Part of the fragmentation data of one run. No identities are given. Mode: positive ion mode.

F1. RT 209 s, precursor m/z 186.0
m/z: 98.0 Int.: 55
m/z: 107.0 Int.: 48
m/z: 125.0 Int.: 55
m/z: 134.0 Int.: 92
m/z: 138.0 Int.: 50
m/z: 139.0 Int.: 100
m/z: 143.0 Int.: 49
m/z: 154.5 Int.: 52
m/z: 164.0 Int.: 58
m/z: 175.0 Int.: 69

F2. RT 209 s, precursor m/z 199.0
m/z: 108.9 Int.: 34
m/z: 121.0 Int.: 44
m/z: 139.0 Int.: 53
m/z: 141.0 Int.: 36
m/z: 143.6 Int.: 34
m/z: 157.0 Int.: 100
m/z: 157.0 Int.: 46
m/z: 159.0 Int.: 94
m/z: 175.0 Int.: 45
m/z: 177.0 Int.: 82

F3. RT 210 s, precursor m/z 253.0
m/z: 185.5 Int.: 22
m/z: 190.4 Int.: 21
m/z: 196.9 Int.: 21
m/z: 198.9 Int.: 82
m/z: 216.9 Int.: 47
m/z: 229.9 Int.: 20
m/z: 234.9 Int.: 100
m/z: 236.0 Int.: 22
m/z: 236.9 Int.: 19
m/z: 253.0 Int.: 25

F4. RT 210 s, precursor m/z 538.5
m/z: 51.6 Int.: 42
m/z: 54.1 Int.: 51
m/z: 151.0 Int.: 54
m/z: 212.9 Int.: 42
m/z: 292.5 Int.: 50
m/z: 330.5 Int.: 40
m/z: 340.0 Int.: 40
m/z: 348.5 Int.: 100
m/z: 349.5 Int.: 42
m/z: 395.5 Int.: 44

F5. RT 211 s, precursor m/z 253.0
m/z: 117.0 Int.: 21
m/z: 137.0 Int.: 22
m/z: 180.9 Int.: 26
m/z: 198.9 Int.: 56
m/z: 216.9 Int.: 52
m/z: 218.9 Int.: 26
m/z: 227.1 Int.: 21
m/z: 234.9 Int.: 100
m/z: 237.0 Int.: 28
m/z: 252.9 Int.: 44

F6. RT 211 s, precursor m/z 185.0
m/z: 51.1 Int.: 43
m/z: 116.5 Int.: 44
m/z: 116.5 Int.: 50
m/z: 123.0 Int.: 47
m/z: 134.0 Int.: 100
m/z: 143.0 Int.: 76
m/z: 157.0 Int.: 46
m/z: 173.0 Int.: 57
m/z: 173.5 Int.: 47
m/z: 175.0 Int.: 44

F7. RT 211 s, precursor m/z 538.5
m/z: 52.9 Int.: 44
m/z: 88.4 Int.: 42
m/z: 207.0 Int.: 46
m/z: 292.5 Int.: 43
m/z: 386.5 Int.: 47
m/z: 386.5 Int.: 44
m/z: 395.5 Int.: 100
m/z: 404.5 Int.: 57
m/z: 442.6 Int.: 52
m/z: 461.5 Int.: 49

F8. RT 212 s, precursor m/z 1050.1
m/z: 94.5 Int.: 25
m/z: 108.0 Int.: 28
m/z: 129.1 Int.: 100
m/z: 130.9 Int.: 23
m/z: 130.9 Int.: 25
m/z: 848.6 Int.: 24
m/z: 922.0 Int.: 27
m/z: 927.5 Int.: 24
m/z: 944.0 Int.: 33
m/z: 1011.9 Int.: 24

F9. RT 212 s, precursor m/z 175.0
m/z: 66.5 Int.: 25
m/z: 112.0 Int.: 22
m/z: 116.0 Int.: 39
m/z: 125.0 Int.: 24
m/z: 139.0 Int.: 24
m/z: 143.0 Int.: 24
m/z: 149.0 Int.: 23
m/z: 157.0 Int.: 58
m/z: 164.0 Int.: 30
m/z: 175.0 Int.: 100

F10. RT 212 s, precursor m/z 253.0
m/z: 56.0 Int.: 21
m/z: 173.9 Int.: 19
m/z: 180.9 Int.: 17
m/z: 193.9 Int.: 18
m/z: 198.9 Int.: 72
m/z: 216.9 Int.: 18
m/z: 216.9 Int.: 69
m/z: 234.9 Int.: 100
m/z: 236.9 Int.: 23
m/z: 253.0 Int.: 27

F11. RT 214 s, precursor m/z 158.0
m/z: 97.7 Int.: 39
m/z: 98.0 Int.: 39
m/z: 107.0 Int.: 29
m/z: 107.3 Int.: 32
m/z: 134.0 Int.: 100
m/z: 134.5 Int.: 79
m/z: 134.9 Int.: 57
m/z: 143.0 Int.: 38
m/z: 144.0 Int.: 46
m/z: 152.0 Int.: 42

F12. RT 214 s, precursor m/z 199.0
m/z: 112.9 Int.: 36
m/z: 121.0 Int.: 37
m/z: 123.0 Int.: 60
m/z: 138.9 Int.: 55
m/z: 141.0 Int.: 74
m/z: 157.0 Int.: 62
m/z: 157.0 Int.: 67
m/z: 158.0 Int.: 33
m/z: 159.0 Int.: 45
m/z: 175.0 Int.: 100

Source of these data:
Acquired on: maXis
Run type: blank
Data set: ICBG Stuffs Upload
Keywords: proteomics
